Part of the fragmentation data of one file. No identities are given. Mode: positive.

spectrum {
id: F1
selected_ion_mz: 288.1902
#Ion m/z	I %
69.071	30
87.055	16
97.969	2
110.072	100
118.068	2
122.072	3
124.087	14
130.053	6
147.079	3
156.079	12
}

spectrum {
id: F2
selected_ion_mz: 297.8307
#Ion m/z	I %
57.071	5
60.046	3
69.071	5
70.066	73
71.069	2
72.081	32
74.061	3
84.081	45
84.960	63
86.097	100
87.055	3
87.101	3
89.060	10
101.073	1
102.128	2
110.072	18
112.086	2
124.087	3
129.103	20
130.053	1
133.086	5
136.077	3
143.119	1
156.079	2
}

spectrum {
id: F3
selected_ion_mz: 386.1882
#Ion m/z	I %
103.055	56
104.058	4
120.082	100
121.084	7
124.087	3
166.087	16
}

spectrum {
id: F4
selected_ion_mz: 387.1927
#Ion m/z	I %
84.960	100
110.072	28
124.087	4
156.079	3
}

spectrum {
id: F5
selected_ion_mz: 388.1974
#Ion m/z	I %
70.029	1
70.066	100
84.960	86
89.060	13
102.128	3
110.072	24
124.087	3
156.079	3
180.089	2
}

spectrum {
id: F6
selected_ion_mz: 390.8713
#Ion m/z	I %
57.071	5
60.046	3
69.071	5
70.066	73
71.069	2
84.081	45
84.960	63
86.097	100
87.055	3
87.101	3
89.060	10
102.128	2
110.072	18
112.086	2
124.087	3
129.103	20
130.053	1
133.086	5
156.079	2
}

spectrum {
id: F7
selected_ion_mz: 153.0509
#Ion m/z	I %
57.071	5
60.046	3
69.071	5
70.029	1
70.066	81
71.068	2
72.081	38
74.061	4
77.039	10
79.055	3
84.045	24
84.081	45
84.960	58
86.061	2
86.097	100
87.055	3
87.100	3
88.040	2
89.060	9
91.055	4
93.071	3
102.055	3
102.129	2
103.055	25
104.057	2
110.072	16
112.086	2
116.071	3
120.081	48
121.084	3
129.103	21
133.086	4
136.077	3
141.103	1
143.119	2
}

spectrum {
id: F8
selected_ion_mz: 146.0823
#Ion m/z	I %
58.067	5
83.060	8
87.044	7
97.970	25
102.128	100
}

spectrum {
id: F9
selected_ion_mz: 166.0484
#Ion m/z	I %
69.071	6
70.066	100
71.068	2
84.045	30
84.960	71
86.061	2
87.055	4
89.060	11
101.072	1
102.129	3
110.072	19
129.103	25
156.078	2
}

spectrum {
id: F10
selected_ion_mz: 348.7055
#Ion m/z	I %
69.071	6
70.066	100
84.045	30
84.960	71
87.055	4
89.060	11
102.129	3
110.072	19
124.087	2
129.103	25
156.078	2
180.090	5
}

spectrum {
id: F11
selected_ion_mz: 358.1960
#Ion m/z	I %
72.081	100
87.055	8
119.073	6
134.097	9
144.067	2
180.090	11
}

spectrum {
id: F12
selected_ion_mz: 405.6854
#Ion m/z	I %
69.071	6
70.066	100
84.045	30
84.960	71
86.061	2
87.055	4
89.060	11
101.072	1
102.055	4
102.129	3
110.072	19
129.103	25
156.078	2
167.090	1
180.090	5
}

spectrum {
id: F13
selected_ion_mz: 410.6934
#Ion m/z	I %
77.039	18
84.045	42
84.960	100
103.055	44
104.057	4
110.072	27
119.073	4
120.081	83
121.084	5
144.067	1
156.078	3
166.087	15
180.090	7
}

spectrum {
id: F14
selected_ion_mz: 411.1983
#Ion m/z	I %
57.071	5
69.071	6
70.066	81
71.068	2
72.081	38
84.045	24
84.081	45
86.061	2
86.097	100
87.055	5
87.100	3
89.060	9
102.129	2
110.072	16
112.086	2
116.071	3
119.073	2
129.103	21
130.054	1
136.077	3
143.119	2
156.078	2
180.090	4
}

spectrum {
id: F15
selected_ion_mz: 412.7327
#Ion m/z	I %
69.071	6
70.066	100
71.068	2
84.045	30
84.960	71
87.055	4
87.100	4
89.060	11
101.072	1
102.129	3
110.072	19
112.086	2
124.087	2
129.103	25
156.078	2
180.090	5
}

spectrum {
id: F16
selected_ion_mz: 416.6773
#Ion m/z	I %
69.071	6
70.066	100
71.068	2
84.045	30
84.960	71
86.061	2
87.055	4
89.060	11
101.072	1
102.055	4
102.129	3
110.072	19
119.073	3
129.103	25
156.078	2
167.090	1
180.090	5
}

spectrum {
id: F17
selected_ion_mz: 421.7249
#Ion m/z	I %
84.045	100
97.970	2
119.073	9
122.071	1
134.097	14
144.067	3
175.119	1
180.090	17
}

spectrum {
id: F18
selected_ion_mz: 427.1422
#Ion m/z	I %
69.071	6
70.029	1
70.066	100
71.068	2
84.045	30
84.960	71
86.061	2
87.055	4
87.100	4
89.060	11
101.072	1
102.055	4
102.129	3
110.072	19
112.086	2
129.103	25
133.086	5
156.078	2
180.090	5
}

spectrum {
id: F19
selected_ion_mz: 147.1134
#Ion m/z	I %
74.061	37
130.088	100
147.115	42
}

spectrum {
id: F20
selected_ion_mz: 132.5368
#Ion m/z	I %
70.066	100
71.069	2
84.045	33
84.960	67
86.061	3
87.054	3
88.040	2
89.060	10
102.128	3
110.072	18
119.074	5
129.103	26
}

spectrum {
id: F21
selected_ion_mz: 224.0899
#Ion m/z	I %
69.071	6
70.029	1
70.066	100
71.069	2
84.045	33
84.960	67
86.061	8
87.054	5
89.060	10
101.072	1
102.128	3
110.072	18
112.086	3
119.074	5
129.103	26
144.067	1
180.090	6
}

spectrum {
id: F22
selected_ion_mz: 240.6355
#Ion m/z	I %
69.071	6
70.066	100
71.069	2
84.045	33
86.061	8
87.054	5
89.060	10
101.072	1
102.128	3
110.072	18
119.074	5
129.103	26
144.067	1
156.079	2
180.090	6
}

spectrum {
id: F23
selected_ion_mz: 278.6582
#Ion m/z	I %
57.071	4
69.071	5
70.029	1
70.066	79
71.069	2
72.081	43
74.061	4
84.045	26
84.081	46
86.061	6
86.097	100
87.054	4
87.100	3
89.060	8
101.072	1
102.128	2
110.072	14
112.086	2
116.072	5
119.074	4
129.103	20
136.077	4
143.119	2
156.079	1
180.090	5
}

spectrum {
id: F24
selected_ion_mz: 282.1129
#Ion m/z	I %
57.071	4
60.046	2
69.071	5
70.029	1
70.066	79
71.069	2
72.081	43
74.061	4
84.081	46
85.038	2
86.097	100
87.100	3
88.040	2
89.060	8
101.072	1
102.128	2
112.086	2
116.072	5
129.103	20
133.086	4
134.097	15
136.077	4
141.102	1
143.119	2
}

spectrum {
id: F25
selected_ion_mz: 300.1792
#Ion m/z	I %
119.074	27
134.097	100
144.067	6
180.090	33
209.097	1
}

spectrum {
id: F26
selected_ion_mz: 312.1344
#Ion m/z	I %
70.029	1
70.066	100
71.069	2
72.081	55
102.128	3
110.072	18
119.074	5
134.097	19
144.067	1
180.090	6
}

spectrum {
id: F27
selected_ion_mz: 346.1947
#Ion m/z	I %
119.074	27
124.087	4
134.097	100
144.067	6
180.090	33
}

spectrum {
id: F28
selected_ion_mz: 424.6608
#Ion m/z	I %
69.071	5
70.029	1
70.066	79
71.069	2
72.081	43
84.045	26
84.081	46
84.960	53
86.061	6
86.097	100
87.054	4
87.100	3
89.060	8
101.072	1
102.128	2
110.072	14
112.086	2
119.074	4
129.103	20
180.090	5
}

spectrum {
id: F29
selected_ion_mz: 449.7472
#Ion m/z	I %
57.071	4
60.046	2
69.071	5
70.029	1
70.066	79
71.069	2
72.081	43
77.039	7
79.055	2
84.045	26
84.081	46
84.960	53
86.061	6
86.097	100
87.054	4
87.100	3
89.060	8
91.055	3
93.071	2
101.072	1
102.055	4
102.128	2
103.055	19
110.072	14
112.086	2
120.081	36
121.084	2
129.103	20
130.085	1
133.086	4
156.079	1
166.088	6
180.090	5
}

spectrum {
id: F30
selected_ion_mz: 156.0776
#Ion m/z	I %
64.979	100
97.970	16
}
